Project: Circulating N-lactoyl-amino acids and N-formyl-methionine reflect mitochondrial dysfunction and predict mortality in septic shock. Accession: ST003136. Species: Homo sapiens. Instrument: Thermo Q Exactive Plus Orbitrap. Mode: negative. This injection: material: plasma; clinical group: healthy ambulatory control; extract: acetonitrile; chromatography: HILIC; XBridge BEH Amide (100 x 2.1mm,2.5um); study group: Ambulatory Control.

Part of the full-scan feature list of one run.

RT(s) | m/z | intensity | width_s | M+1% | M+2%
869 | 313.931 | 9.4e4 | 412 | - | -
869 | 328.985 | 4.3e4 | 37 | - | -
871 | 189.090 | 3.1e4 | 17 | - | -
872 | 262.956 | 6.4e4 | 49 | - | -
872 | 172.965 | 3.5e4 | 47 | - | -
872 | 358.947 | 2.6e4 | 41 | - | -
872 | 330.990 | 2.6e4 | 49 | - | -
873 | 246.982 | 1.2e5 | 49 | - | -
873 | 116.973 | 6.3e4 | 24 | - | -
873 | 220.945 | 5.8e4 | 67 | - | -
875 | 118.918 | 1.3e5 | 34 | - | -
876 | 167.021 | 7.9e4 | 46 | - | -
876 | 175.955 | 2.4e4 | 107 | - | -
877 | 122.025 | 9.6e4 | 5 | - | -
881 | 286.974 | 3.3e4 | 34 | - | -
882 | 174.955 | 3.9e5 | 214 | - | -
882 | 204.971 | 1.0e5 | 66 | - | -
882 | 156.002 | 8.2e4 | 177 | - | -
882 | 156.944 | 5.5e4 | 145 | - | -
882 | 336.965 | 4.6e4 | 58 | - | -
882 | 164.012 | 2.9e4 | 65 | - | -
884 | 313.053 | 7.9e4 | 42 | - | -
884 | 374.328 | 7.3e4 | 10 | - | -
884 | 248.987 | 7.1e4 | 57 | - | -
884 | 314.929 | 5.5e4 | 66 | - | -
885 | 136.937 | 2.8e4 | 88 | - | -
886 | 73.030 | 5.5e5 | 345 | - | -
886 | 286.912 | 2.3e5 | 117 | - | -
886 | 136.991 | 5.0e4 | 191 | - | -
886 | 252.979 | 4.4e4 | 66 | - | -
888 | 310.903 | 2.7e5 | 100 | - | -
888 | 292.892 | 2.0e5 | 84 | - | -
888 | 99.020 | 1.4e5 | 523 | - | -
888 | 288.909 | 1.1e5 | 115 | - | -
888 | 155.947 | 8.4e4 | 104 | - | -
888 | 197.994 | 7.3e4 | 59 | - | -
888 | 311.902 | 5.4e4 | 107 | - | -
888 | 216.854 | 3.9e4 | 21 | - | -
888 | 287.912 | 3.4e4 | 80 | - | -
888 | 77.016 | 3.0e4 | 30 | - | -
888 | 178.984 | 2.8e4 | 61 | - | -
889 | 117.929 | 3.8e5 | 38 | 9 | -
889 | 179.038 | 1.8e5 | 75 | - | -
889 | 114.934 | 1.7e5 | 38 | - | -
889 | 196.904 | 1.6e5 | 33 | - | -
889 | 236.953 | 1.4e5 | 45 | - | -
889 | 172.966 | 4.0e4 | 39 | - | -
889 | 268.131 | 3.4e4 | 59 | - | -
889 | 194.897 | 3.1e4 | 28 | - | -
889 | 270.889 | 3.0e4 | 35 | - | -
889 | 194.915 | 2.9e4 | 33 | - | -
889 | 194.899 | 2.7e4 | 18 | - | -
889 | 176.895 | 2.5e4 | 33 | - | -
890 | 272.884 | 5.9e5 | 37 | - | -
890 | 250.982 | 1.0e5 | 76 | - | -
890 | 221.031 | 7.5e4 | 61 | - | -
890 | 274.881 | 6.1e4 | 38 | - | -
890 | 257.016 | 4.4e4 | 58 | - | -
890 | 334.939 | 4.0e4 | 62 | - | -
892 | 256.962 | 1.0e5 | 61 | - | -
892 | 74.025 | 8.1e4 | 18 | - | -
892 | 348.935 | 7.2e4 | 20 | - | -
892 | 211.932 | 4.4e4 | 39 | - | -
892 | 186.077 | 3.8e4 | 102 | - | -
893 | 252.925 | 3.7e4 | 18 | - | -
894 | 143.071 | 5.2e4 | 519 | - | -
896 | 414.876 | 5.1e4 | 21 | - | -
896 | 312.900 | 3.7e4 | 83 | - | -
896 | 215.015 | 3.5e4 | 53 | - | -
896 | 187.061 | 2.8e4 | 53 | - | -
896 | 417.906 | 2.8e4 | 35 | - | -
896 | 270.958 | 2.7e4 | 47 | - | -
897 | 210.932 | 4.6e5 | 41 | - | -
897 | 418.902 | 1.1e5 | 34 | 25 | -
897 | 122.025 | 1.1e5 | 47 | - | -
897 | 396.866 | 7.5e4 | 17 | 27 | -
897 | 474.843 | 5.6e4 | 17 | 35 | 29
897 | 94.030 | 5.2e4 | 498 | - | -
897 | 144.067 | 5.0e4 | 79 | - | -
897 | 293.891 | 4.7e4 | 79 | - | -
897 | 171.067 | 4.3e4 | 79 | - | -
897 | 116.934 | 3.5e4 | 26 | - | -
897 | 242.104 | 2.8e4 | 51 | - | -
897 | 294.889 | 2.7e4 | 83 | - | -
897 | 382.971 | 2.7e4 | 39 | - | -
898 | 336.899 | 4.2e5 | 33 | 23 | 14
898 | 300.968 | 1.4e5 | 42 | - | -
898 | 209.934 | 1.2e5 | 38 | 13 | -
898 | 335.903 | 1.1e5 | 32 | - | -
898 | 156.013 | 1.0e5 | 103 | - | -
898 | 276.943 | 3.9e4 | 58 | - | -
898 | 184.995 | 3.7e4 | 72 | - | -
898 | 280.958 | 3.2e4 | 49 | - | -
898 | 212.929 | 2.9e4 | 34 | - | -
898 | 140.036 | 2.3e4 | 517 | - | -
899 | 258.921 | 4.3e5 | 43 | - | -
899 | 254.961 | 2.1e5 | 61 | - | -
899 | 340.924 | 1.5e5 | 50 | - | -
899 | 197.093 | 6.2e4 | 55 | - | -
899 | 360.935 | 4.5e4 | 32 | 35 | -
